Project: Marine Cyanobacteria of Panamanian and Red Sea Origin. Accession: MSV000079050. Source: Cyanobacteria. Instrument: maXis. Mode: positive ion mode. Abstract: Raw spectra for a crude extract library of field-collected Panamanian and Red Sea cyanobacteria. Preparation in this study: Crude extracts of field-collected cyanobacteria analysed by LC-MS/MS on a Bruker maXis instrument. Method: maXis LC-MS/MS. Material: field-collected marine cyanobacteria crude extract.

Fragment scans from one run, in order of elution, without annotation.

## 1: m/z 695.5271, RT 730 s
- over 30%: 256.1334 / 274.1435 / 320.1490 / 506.3446 / 528.3292 / 640.4542
- 10 to 30%: 228.1393 / 246.1487 / 292.1554 / 302.1392 / 394.2234 / 416.2045 / 588.3461 / 692.4556

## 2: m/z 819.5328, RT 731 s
- over 30%: 539.2645 / 540.2646 / 816.5521 / 817.5625 / 819.5242
- 10 to 30%: 146.1158 / 305.0984 / 538.2531 / 541.2649 / 647.3765 / 648.3848 / 759.4969 / 760.4959 / 815.5430

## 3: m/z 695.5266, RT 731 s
- over 30%: 256.1332 / 274.1445 / 302.1371 / 320.1489 / 506.3454 / 528.3287 / 640.4556
- 10 to 30%: 228.1365 / 246.1495 / 292.1538 / 394.2232 / 416.2022 / 588.3517 / 693.5084

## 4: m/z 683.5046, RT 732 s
- over 30%: 519.3683 / 680.4477 / 681.4471 / 683.4977
- 10 to 30%: 216.1410 / 320.1480 / 398.1898 / 399.1938 / 514.3107 / 520.3722 / 627.4317 / 679.4511
- up to 10%: 484.3746 / 626.4441

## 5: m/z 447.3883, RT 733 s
- over 30%: 447.3827
- 10 to 30%: 139.0746 / 445.3716
- up to 10%: 121.0654 / 135.0771 / 149.0237 / 150.0264 / 177.1289 / 182.0909 / 237.1589 / 240.1637 / 265.1810 / 334.2467 / 429.3727

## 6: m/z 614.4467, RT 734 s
- over 30%: 614.4401
- 10 to 30%: 390.1876 / 502.3131 / 503.3160
- up to 10%: 119.0817 / 140.1275 / 239.0583 / 239.0983 / 372.1768 / 391.1971 / 504.3146 / 558.3727 / 611.4296 / 612.4308

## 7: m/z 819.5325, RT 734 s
- over 30%: 538.2559 / 539.2633 / 816.5618 / 817.5629 / 819.5246
- 10 to 30%: 146.1172 / 305.1022 / 540.2714 / 587.3555 / 647.3715 / 759.4951 / 760.5125
- up to 10%: 323.1060 / 349.1387

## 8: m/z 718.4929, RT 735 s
- over 30%: 718.4847
- 10 to 30%: 182.0821 / 348.1475 / 658.4623 / 716.4548
- up to 10%: 130.1592 / 282.0923 / 434.2078 / 435.2185 / 455.3186 / 506.3411 / 606.3575 / 715.5460 / 716.5341

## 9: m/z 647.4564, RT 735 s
- over 30%: 647.4514
- 10 to 30%: 535.3243
- up to 10%: 140.1067 / 173.0624 / 279.0873 / 311.0862 / 362.2271 / 405.1883 / 423.2017 / 424.2041 / 536.3263 / 584.2333 / 644.2500 / 645.4789

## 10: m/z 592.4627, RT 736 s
- over 30%: 174.1269 / 204.1385 / 276.1223 / 294.1339 / 350.1964
- 10 to 30%: 147.1171 / 150.0923 / 175.1112 / 202.1232 / 277.1310 / 278.1259 / 295.1409 / 351.1974 / 589.4796

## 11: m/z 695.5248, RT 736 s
- over 30%: 256.1347 / 274.1410 / 302.1373 / 320.1521 / 432.2744 / 506.3437 / 507.3466 / 528.3298 / 588.3483 / 640.4499 / 654.3679 / 692.4606 / 693.4645 / 693.5370

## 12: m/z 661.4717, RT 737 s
- over 30%: 661.4659
- 10 to 30%: 349.1989
- up to 10%: 266.7702 / 350.1971 / 376.2050 / 392.2198 / 406.2184 / 429.2965 / 460.3684 / 621.5016 / 658.5315 / 658.5759 / 659.4645 / 659.5687

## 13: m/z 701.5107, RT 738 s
- over 30%: 701.5032
- 10 to 30%: 320.1487 / 459.3203 / 589.3806 / 640.4615
- up to 10%: 274.1429 / 375.1863 / 376.1722 / 433.2495 / 477.2554 / 487.3222 / 488.3017 / 528.3312 / 699.5330

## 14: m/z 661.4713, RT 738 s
- over 30%: 661.4651
- 10 to 30%: 349.2001 / 392.2236
- up to 10%: 107.0834 / 121.0976 / 216.1396 / 290.2032 / 350.2024 / 396.2441 / 405.2245 / 533.2474 / 623.5121 / 658.3923 / 659.4648

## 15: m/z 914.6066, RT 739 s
- over 30%: 914.5956
- 10 to 30%: 259.1650 / 469.3313 / 470.3443 / 583.2134 / 625.2147 / 639.2866 / 794.5468 / 855.5760 / 857.6279 / 912.5731
- up to 10%: 311.1045 / 631.3288 / 858.6009

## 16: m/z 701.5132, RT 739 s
- over 30%: 701.5073
- 10 to 30%: 589.3815
- up to 10%: 256.1324 / 302.1395 / 320.1529 / 347.1918 / 376.1696 / 459.3184 / 460.3202 / 487.3203 / 488.3012 / 590.3795 / 640.4619 / 699.6217

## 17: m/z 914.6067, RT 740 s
- over 30%: 469.3286 / 914.5953
- 10 to 30%: 470.3314 / 593.1945 / 625.2261 / 742.4442 / 854.5783 / 855.5754 / 885.6019 / 903.5029
- up to 10%: 352.1095 / 372.1786 / 615.4484 / 858.6268

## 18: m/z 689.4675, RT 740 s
- over 30%: 687.2635 / 689.4590
- 10 to 30%: 204.1387 / 232.1285 / 309.1323 / 350.1954 / 577.3348 / 578.3425 / 613.2223 / 615.2120 / 686.3752 / 687.1982 / 687.3729 / 687.4790

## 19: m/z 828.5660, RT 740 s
- over 30%: 768.5381 / 828.5632
- 10 to 30%: 146.1186 / 656.4202 / 657.4116 / 717.4272 / 825.6491
- up to 10%: 302.1788 / 414.1454 / 555.2706 / 661.4465 / 769.5408 / 770.5259 / 826.6171

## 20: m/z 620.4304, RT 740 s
- over 30%: 617.5687 / 620.4223
- 10 to 30%: 69.9581 / 221.0802 / 235.0586 / 239.0913 / 253.0687 / 271.0798 / 495.3230 / 507.2958 / 560.4250 / 616.4466 / 617.4168 / 617.4573

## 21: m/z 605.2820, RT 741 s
- over 30%: 603.4575 / 603.5528
- 10 to 30%: 123.1157 / 204.1380 / 241.1040 / 347.2190 / 348.2227 / 349.2350 / 350.1949 / 602.4427 / 602.5457
- up to 10%: 276.1165 / 545.2491 / 603.2078

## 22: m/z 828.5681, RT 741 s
- over 30%: 828.5567
- 10 to 30%: 146.1186 / 189.1622 / 470.3169 / 544.2772 / 656.4209 / 768.5365 / 825.5348 / 826.6281
- up to 10%: 137.0972 / 251.0872 / 270.0800 / 553.2729 / 620.6526

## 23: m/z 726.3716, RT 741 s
- over 30%: 545.2523 / 605.2751 / 606.2775
- 10 to 30%: 297.0999 / 546.2554 / 573.2469 / 607.2776 / 724.5753
- up to 10%: 279.0842 / 474.3723 / 519.3693 / 547.2595 / 574.2525 / 724.4889

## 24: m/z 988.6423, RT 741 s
- over 30%: 985.6276 / 986.6130 / 988.6323
- 10 to 30%: 219.2086 / 393.1573 / 824.5492 / 926.5911
- up to 10%: 217.1144 / 432.2044 / 850.6204 / 870.5105 / 925.6021 / 927.6049 / 928.6146

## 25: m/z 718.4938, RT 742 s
- over 30%: 282.0983 / 372.2135 / 394.2190 / 434.2131 / 506.3446 / 546.3345 / 658.4622 / 715.5247 / 716.5151
- 10 to 30%: 193.1133 / 606.3764 / 607.3528 / 659.4700 / 716.4060

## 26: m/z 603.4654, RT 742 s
- over 30%: 601.5305 / 603.4577
- 10 to 30%: 109.1050 / 140.1073 / 600.4690 / 601.4411
- up to 10%: 147.1171 / 151.1487 / 180.1357 / 324.8915 / 347.2113 / 362.1818 / 554.5646 / 600.4175

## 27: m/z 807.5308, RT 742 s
- over 30%: 805.5065 / 807.5215
- 10 to 30%: 275.0858 / 293.1041 / 311.1114 / 392.1713 / 746.4946 / 748.4976 / 804.5328
- up to 10%: 265.1106 / 291.0836 / 305.0938 / 691.4367 / 747.4912

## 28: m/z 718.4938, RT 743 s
- over 30%: 716.5040 / 718.4871
- 10 to 30%: 348.1403 / 372.2144 / 411.3175 / 506.3349 / 546.3393 / 658.4639 / 715.4955
- up to 10%: 282.0948 / 503.3447 / 507.3440 / 547.3393 / 659.4671

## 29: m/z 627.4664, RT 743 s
- over 30%: 253.0700 / 627.4572
- 10 to 30%: 153.0520 / 177.0852 / 181.0488 / 227.1411 / 271.0805 / 347.2230 / 373.2346 / 383.1978 / 625.3012 / 625.4058 / 625.4450 / 625.5303

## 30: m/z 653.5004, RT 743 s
- over 30%: 227.0629 / 653.4937
- 10 to 30%: 165.0915 / 228.0674 / 595.2482 / 596.2473 / 651.5370
- up to 10%: 166.0934 / 229.0610 / 370.2334 / 371.2395 / 620.3023 / 650.4574 / 651.4682
